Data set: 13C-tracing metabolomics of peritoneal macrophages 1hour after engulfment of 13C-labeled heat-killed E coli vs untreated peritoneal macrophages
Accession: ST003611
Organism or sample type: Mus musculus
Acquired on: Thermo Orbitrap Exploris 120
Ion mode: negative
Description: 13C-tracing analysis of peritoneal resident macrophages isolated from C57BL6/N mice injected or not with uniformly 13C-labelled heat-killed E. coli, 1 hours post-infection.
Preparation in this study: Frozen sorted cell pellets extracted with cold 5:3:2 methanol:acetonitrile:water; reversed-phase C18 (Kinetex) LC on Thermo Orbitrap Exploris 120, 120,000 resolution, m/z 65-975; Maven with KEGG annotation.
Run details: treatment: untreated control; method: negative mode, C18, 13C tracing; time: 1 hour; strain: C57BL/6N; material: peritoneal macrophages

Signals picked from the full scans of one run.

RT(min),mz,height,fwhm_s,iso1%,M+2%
3.66,249.078,1.4e5,4,-,-
3.66,381.169,1.2e5,15,-,-
3.66,177.913,1.1e5,3,-,-
3.66,369.301,9.4e4,2,-,-
3.66,146.035,8.0e4,1,-,-
3.67,157.051,7.3e5,5,-,-
3.67,88.004,6.9e5,3,-,-
3.67,467.287,5.4e5,5,24,-
3.67,160.937,3.4e5,8,-,-
3.67,222.125,1.7e5,7,-,-
3.67,337.106,8.9e4,2,-,-
3.67,389.325,2.1e5,5,-,-
3.67,611.384,1.6e5,6,-,-
3.67,423.180,9.8e4,3,-,-
3.67,392.317,9.6e4,2,-,-
3.67,185.155,7.9e4,2,-,-
3.68,136.965,1.2e5,6,-,-
3.68,677.449,1.1e5,5,-,-
3.68,72.993,3.0e5,7,-,-
3.68,209.095,2.0e5,1,-,-
3.68,285.207,1.9e5,4,-,-
3.68,71.014,1.9e5,8,-,-
3.68,174.049,1.2e5,13,-,-
3.68,299.099,5.7e5,8,-,-
3.68,194.049,4.6e5,5,-,-
3.68,171.048,1.5e5,6,-,-
3.68,134.897,1.5e5,3,-,-
3.68,144.067,1.4e5,2,-,-
3.68,183.103,1.2e5,6,-,-
3.69,474.389,3.4e5,5,-,-
3.69,259.082,3.0e5,4,-,-
3.69,594.376,2.7e5,6,-,-
3.69,143.035,2.6e5,7,-,-
3.69,240.077,2.3e5,5,-,-
3.69,145.087,1.8e5,5,-,-
3.69,285.098,1.8e5,6,-,-
3.69,407.266,1.8e5,4,-,-
3.69,201.041,1.7e5,3,-,-
3.69,160.070,1.7e5,5,-,-
3.69,240.081,1.4e5,7,-,-
3.69,241.145,1.4e5,9,-,-
3.69,187.134,1.3e5,8,-,-
3.69,291.145,1.1e5,9,-,-
3.69,187.061,8.3e5,8,-,-
3.69,257.103,5.3e5,5,-,-
3.69,143.071,4.4e5,7,-,-
3.69,169.051,3.2e5,9,-,-
3.69,199.061,3.1e5,4,-,-
3.69,217.108,2.9e5,6,-,-
3.69,287.114,2.9e5,6,-,-
3.69,346.993,2.6e5,4,-,-
3.69,776.560,2.1e5,5,-,-
3.69,717.527,2.0e5,3,-,-
3.69,127.076,2.0e5,5,-,-
3.69,761.536,1.7e5,2,-,-
3.69,562.397,1.6e5,2,-,-
3.69,403.197,1.5e5,4,-,-
3.69,231.051,1.5e5,6,-,-
3.69,764.524,1.3e5,4,-,-
3.69,227.056,1.2e5,3,-,-
3.69,351.327,1.2e5,3,-,-
3.69,211.134,1.1e5,4,-,-
3.69,154.051,9.3e4,4,-,-
3.69,112.015,9.2e4,6,-,-
3.69,130.051,8.1e4,2,-,-
3.70,743.523,4.3e5,5,45,-
3.70,161.100,3.4e5,3,-,-
3.70,241.072,3.3e5,6,-,-
3.70,245.067,3.3e5,4,-,-
3.70,289.129,2.5e5,6,-,-
3.70,113.061,2.4e5,5,-,-
3.70,275.114,2.2e5,5,-,-
3.70,122.976,1.7e5,12,-,-
3.70,227.129,1.6e5,11,-,-
3.70,351.221,1.4e5,5,-,-
3.70,387.166,1.2e5,6,-,-
3.70,257.067,1.2e5,4,-,-
3.70,269.103,1.1e5,8,-,-
3.70,445.208,1.0e5,5,-,-
3.70,259.119,8.1e5,5,12,-
3.70,245.103,7.8e5,5,13,-
3.70,273.098,7.3e5,6,-,-
3.70,175.061,6.1e5,4,-,-
3.70,227.093,5.4e5,4,-,-
3.70,217.072,4.9e5,5,-,-
3.70,213.077,4.8e5,5,-,-
3.70,203.056,4.4e5,5,-,-
3.70,121.030,4.4e5,5,-,-
3.70,366.223,3.8e5,3,-,-
3.70,229.072,3.6e5,4,-,-
3.70,365.164,3.4e5,5,-,-
3.70,189.040,3.3e5,5,-,-
3.70,331.140,2.9e5,4,-,-
3.70,215.056,2.9e5,7,-,-
3.70,199.098,2.8e5,5,-,-
3.70,221.082,2.6e5,6,-,-
3.70,792.553,2.5e5,3,39,-
3.70,315.145,2.4e5,6,-,-
3.70,747.517,2.4e5,3,-,-
3.70,345.155,2.4e5,4,-,-
3.70,633.459,2.2e5,4,-,-
3.70,210.044,2.2e5,3,-,-
3.70,261.098,2.2e5,6,-,-
3.70,233.103,2.0e5,5,-,-
3.70,329.124,2.0e5,4,-,-
3.70,317.088,2.0e5,5,-,-
3.70,431.320,2.0e5,2,-,-
3.70,273.171,1.9e5,3,-,-
3.70,185.046,1.8e5,7,-,-
3.70,169.087,1.8e5,11,-,-
3.70,315.109,1.7e5,6,-,-
3.70,183.066,1.7e5,9,-,-
3.70,303.145,1.6e5,5,-,-
3.70,255.124,1.5e5,6,-,-
3.70,361.151,1.5e5,4,-,-
3.70,822.439,1.5e5,4,-,-
3.70,373.150,1.4e5,4,-,-
3.70,125.061,1.4e5,5,-,-
3.70,343.140,1.4e5,7,-,-
3.70,123.984,1.4e5,1,-,-
3.70,269.249,1.3e5,7,-,-
3.70,433.336,1.3e5,1,-,-
3.70,158.082,1.3e5,2,-,-
3.70,389.182,1.3e5,4,-,-
3.70,703.598,1.3e5,5,-,-
3.70,287.077,1.2e5,3,-,-
3.70,561.401,1.2e5,4,-,-
3.70,343.177,1.2e5,11,-,-
3.70,453.271,1.1e5,3,-,-
3.70,271.228,1.1e5,3,-,-
3.70,205.072,1.0e5,5,-,-
3.70,755.655,1.0e5,1,-,-
3.70,275.150,9.8e4,5,-,-
3.71,201.077,8.3e5,4,-,-
3.71,726.545,7.9e5,3,44,-
3.71,774.546,5.6e5,3,55,-
3.71,219.087,5.1e5,5,-,-
3.71,115.040,4.7e5,7,-,-
3.71,716.524,4.5e5,3,-,-
3.71,273.134,4.1e5,5,-,-
3.71,171.066,4.1e5,5,-,-
3.71,127.040,3.9e5,10,-,-
3.71,243.087,3.5e5,4,-,-
3.71,271.119,2.9e5,5,-,-
3.71,819.497,2.8e5,3,-,-
3.71,301.129,2.7e5,5,-,-
3.71,116.035,2.5e5,3,-,-
3.71,317.124,2.4e5,4,-,-
3.71,863.566,2.4e5,2,82,-
3.71,289.093,2.4e5,4,-,-
3.71,152.986,2.4e5,3,-,-
3.71,200.986,2.3e5,4,-,-
3.71,73.029,2.3e5,5,-,-
3.71,772.529,2.2e5,3,-,-
3.71,301.093,2.1e5,5,-,-
3.71,673.481,2.0e5,2,-,-
3.71,299.114,2.0e5,3,-,-
3.71,577.433,2.0e5,2,-,-
3.71,285.134,1.9e5,7,-,-
3.71,698.513,1.9e5,2,-,-
3.71,271.082,1.7e5,5,-,-
3.71,247.119,1.7e5,4,-,-
3.71,313.129,1.6e5,5,-,-
3.71,113.024,1.5e5,4,-,-
3.71,315.181,1.5e5,10,-,-
3.71,140.986,1.5e5,6,-,-
3.71,357.192,1.5e5,4,-,-
3.71,347.171,1.5e5,4,-,-
3.71,347.135,1.4e5,4,-,-
3.71,808.513,1.3e5,1,-,-
3.71,345.119,1.3e5,5,-,-
3.71,822.578,1.2e5,2,-,-
3.71,186.077,1.2e5,4,-,-
3.71,371.207,1.2e5,3,-,-
3.71,271.155,1.2e5,4,-,-
3.71,730.539,1.1e5,2,-,-
3.71,197.082,1.0e5,6,-,-
3.71,331.104,1.0e5,5,-,-
3.71,189.059,1.0e5,5,-,-
3.71,641.573,9.4e4,5,-,-
3.71,810.529,8.3e5,2,42,-
3.71,760.513,7.4e5,2,29,24
3.71,742.540,5.8e5,2,37,-
3.71,812.545,5.0e5,2,44,-
3.71,185.082,5.0e5,5,-,-
3.71,94.981,4.7e5,3,-,-
3.71,189.077,4.7e5,3,-,-
3.71,229.108,4.0e5,4,-,-
3.71,243.124,4.0e5,6,-,-
3.71,728.561,4.0e5,3,34,-
3.71,193.028,3.5e5,1,-,-
3.71,75.009,3.3e5,5,-,-
3.71,373.054,3.2e5,3,-,-
3.71,231.124,2.6e5,3,-,-
3.71,247.082,2.6e5,3,-,-
3.71,257.140,2.5e5,5,-,-
3.71,170.046,2.4e5,2,-,-
3.71,85.029,2.4e5,15,-,-
3.71,133.051,2.1e5,3,-,-
3.71,102.020,2.0e5,4,-,-
3.71,211.098,2.0e5,3,-,-
3.71,814.560,1.9e5,2,-,-
3.71,303.109,1.9e5,5,-,-
3.71,329.161,1.9e5,4,-,-
3.71,245.139,1.8e5,4,-,-
3.71,132.030,1.7e5,1,-,-
3.71,817.580,1.7e5,3,-,-
3.71,131.071,1.7e5,5,-,-
3.71,339.093,1.6e5,2,-,-
3.71,431.229,1.6e5,4,-,-
3.71,359.135,1.5e5,6,-,-
3.71,306.197,1.5e5,6,-,-
3.71,337.078,1.4e5,2,-,-
3.71,401.182,1.4e5,4,-,-
3.71,371.171,1.3e5,4,-,-
3.71,87.617,1.3e5,1,-,-
3.71,93.001,1.2e5,6,-,-
3.71,83.050,1.2e5,9,-,-
3.71,283.119,1.1e5,6,-,-
3.71,111.045,1.1e5,4,-,-
3.71,213.186,1.0e5,18,-,-
3.71,160.062,9.5e4,2,-,-
3.71,357.228,8.2e4,5,-,-
3.72,593.373,6.4e5,6,-,-
3.72,846.623,4.1e5,4,61,-
3.72,746.514,3.9e5,3,-,-
3.72,425.186,3.5e5,6,-,-
3.72,792.576,3.5e5,3,47,-
3.72,389.292,3.3e5,5,-,-
3.72,842.981,3.2e5,2,60,-
3.72,399.114,3.1e5,2,-,-
3.72,241.108,3.0e5,5,-,-
3.72,804.576,2.9e5,4,63,-
3.72,838.561,2.7e5,2,70,-
3.72,842.592,2.6e5,3,61,-
3.72,829.973,2.4e5,1,-,-
3.72,403.289,2.2e5,6,-,-
3.72,794.547,2.0e5,8,-,-
3.72,287.150,2.0e5,6,-,-
3.72,377.067,1.9e5,2,-,-
3.72,361.278,1.8e5,6,-,-
3.72,259.155,1.6e5,5,-,-
3.72,331.176,1.6e5,6,-,-
3.72,417.213,1.5e5,4,-,-
3.72,357.156,1.5e5,6,-,-
3.72,820.601,1.3e5,3,-,-
3.72,830.592,1.3e5,4,-,-
3.72,802.560,1.3e5,3,-,-
3.72,805.616,1.3e5,3,-,-
3.72,277.129,1.3e5,2,-,-
3.72,345.192,1.3e5,2,-,-
3.72,854.591,1.1e5,2,-,-
3.72,777.563,9.9e4,2,-,-
3.72,138.971,9.0e4,2,-,-
3.72,375.070,6.6e5,3,-,-
3.72,617.483,6.1e5,3,46,-
3.72,687.579,5.6e5,2,59,-
3.72,747.566,5.5e5,4,43,-
3.72,134.047,5.2e5,2,-,-
3.72,844.608,4.8e5,3,48,-
3.72,737.537,4.3e5,4,51,31
3.72,449.295,3.7e5,4,-,-
3.72,459.327,2.6e5,3,-,-
3.72,764.545,2.6e5,3,-,-
3.72,579.358,2.6e5,1,-,-
3.72,99.045,2.4e5,6,-,-
3.72,832.608,2.3e5,2,45,-
3.72,547.422,2.2e5,2,-,-
3.72,317.161,2.1e5,5,-,-
3.72,253.217,2.0e5,6,-,-
3.72,359.171,2.0e5,6,-,-
3.72,389.326,2.0e5,1,-,-
3.72,367.215,1.7e5,6,-,-
3.72,411.170,1.6e5,1,-,-
3.72,826.597,1.4e5,2,-,-
3.72,179.056,1.4e5,2,-,-
3.72,261.134,1.3e5,5,-,-
3.72,387.203,1.3e5,5,-,-
3.72,333.156,1.2e5,5,-,-
3.72,167.071,1.1e5,4,-,-
3.72,97.328,1.1e5,7,-,-
3.72,401.218,1.0e5,2,-,-
3.72,828.575,1.0e5,1,-,-
3.72,417.322,9.9e4,2,-,-
3.73,341.109,3.4e5,2,-,-
3.73,868.607,2.5e5,3,-,-
3.73,285.083,2.3e5,3,-,-
3.73,866.593,1.8e5,3,65,-
3.73,373.187,1.6e5,5,-,-
3.73,852.612,1.5e5,2,61,-
3.73,500.278,1.3e5,2,-,-
3.73,213.113,1.2e5,10,-,-
3.73,389.218,1.0e5,2,-,-
3.73,377.086,5.0e5,2,-,-
3.73,790.560,4.1e5,3,62,-
3.73,840.576,3.8e5,3,54,-
3.73,160.936,3.8e5,2,-,-
3.73,816.577,3.5e5,3,-,-
3.73,401.130,3.0e5,2,-,-
3.73,804.612,2.3e5,3,-,-
3.73,776.543,1.4e5,2,-,-
3.73,778.560,1.3e5,3,-,-
3.73,379.083,1.1e5,2,-,-
3.73,387.115,9.9e4,2,-,-
3.73,173.082,8.2e5,3,-,-
3.73,161.046,4.1e5,4,-,-
3.73,819.595,4.0e5,4,-,-
3.73,763.588,2.3e5,4,-,-
3.73,301.166,1.8e5,6,-,-
3.73,457.365,1.7e5,2,-,-
3.73,404.105,7.2e4,2,-,-
3.74,343.995,5.5e5,2,-,-
3.74,201.113,4.0e5,4,-,-
3.74,132.868,2.0e5,33,-,-
3.74,215.129,1.5e5,7,-,-
3.74,122.072,1.2e5,2,-,-
3.74,566.383,9.8e4,3,-,-
3.74,959.019,8.1e4,1,-,-
3.74,587.307,7.2e4,1,-,-
3.74,223.020,3.1e5,1,-,-
3.74,232.925,9.9e4,2,-,-
3.74,102.957,7.9e4,1,-,-
3.74,92.928,7.7e4,6,-,-
3.75,146.966,6.5e5,1,-,-
3.75,203.092,5.3e5,5,-,-
3.75,230.028,3.0e5,1,-,-
3.75,172.958,2.7e5,12,-,-
3.75,305.023,1.8e5,1,-,-
3.75,234.976,1.7e5,2,-,-
3.75,119.947,1.6e5,2,-,-
3.75,116.972,1.4e5,21,-,-
3.75,601.323,1.4e5,2,36,-
3.75,291.007,1.3e5,1,-,-
3.75,235.974,1.2e5,2,-,-
3.75,142.975,1.1e5,1,-,-
3.75,227.054,9.9e4,1,-,-
3.75,154.947,8.5e4,7,-,-
3.75,209.004,8.5e4,1,-,-
3.75,217.003,7.8e4,1,-,-
3.75,156.991,5.8e5,2,-,-
3.75,195.906,4.0e5,1,-,-
3.75,272.883,2.9e5,1,-,-
3.75,157.087,2.9e5,7,-,-
3.75,229.145,2.0e5,5,-,-
3.75,173.118,1.6e5,6,-,-
3.76,274.879,3.5e5,3,-,-
3.76,243.160,2.1e5,1,-,-
3.76,343.213,1.5e5,1,-,-
3.76,119.035,1.1e5,8,-,-
3.76,212.926,9.0e4,2,-,-
3.76,277.874,4.1e5,2,-,-
3.76,185.118,2.8e5,7,-,-
3.76,242.176,2.3e5,2,-,-
3.76,257.176,1.5e5,1,-,-
3.76,265.148,1.4e5,2,-,-
3.76,199.134,1.3e5,2,-,-
3.76,174.954,1.1e5,1,-,-
3.76,162.931,8.7e4,2,-,-
3.77,118.924,3.5e5,2,-,-
3.77,122.969,3.2e5,1,-,-
3.77,238.912,3.2e5,2,-,-
3.77,236.916,2.8e5,2,-,-
3.77,176.949,2.8e5,2,-,-
3.77,161.914,2.4e5,3,-,-
3.77,290.903,1.7e5,2,-,-
3.77,297.153,1.3e5,2,-,-
3.77,156.997,1.2e5,2,-,-
3.77,416.814,1.2e5,1,-,-
3.77,271.192,1.2e5,1,-,-
3.77,278.870,2.8e5,2,27,-
3.77,96.976,2.5e5,2,-,-
3.77,356.848,2.5e5,2,21,33
3.77,285.207,2.4e5,1,-,-
3.77,103.004,2.3e5,4,-,-
3.77,180.941,1.9e5,2,-,-
3.77,240.908,1.2e5,2,-,-
3.77,292.899,1.2e5,2,-,-
3.77,316.890,1.2e5,2,35,-
3.77,317.922,1.1e5,2,-,-
3.77,258.918,1.0e5,2,-,-
3.77,301.907,9.6e4,2,-,-
3.77,256.922,9.3e4,2,-,-
3.77,299.912,8.8e4,2,-,-
3.77,215.165,8.5e4,2,-,-
3.77,436.821,8.2e4,2,-,-
3.77,98.972,6.7e5,2,-,-
3.77,213.150,5.3e5,1,-,-
3.77,132.900,2.8e5,7,-,-
3.77,178.945,2.6e5,2,-,-
3.77,311.169,2.6e5,3,23,-
3.77,227.165,1.1e5,2,-,-
3.77,299.223,9.8e4,1,-,-
3.77,158.993,8.8e4,2,-,-
3.77,482.254,8.0e4,2,45,-
3.77,196.885,7.9e4,2,-,-
3.78,135.895,6.3e5,8,6,32
3.78,143.108,1.6e5,4,-,-
3.78,313.239,1.0e5,3,-,-
3.78,352.856,2.6e5,2,26,81
3.78,243.197,7.1e4,1,-,-
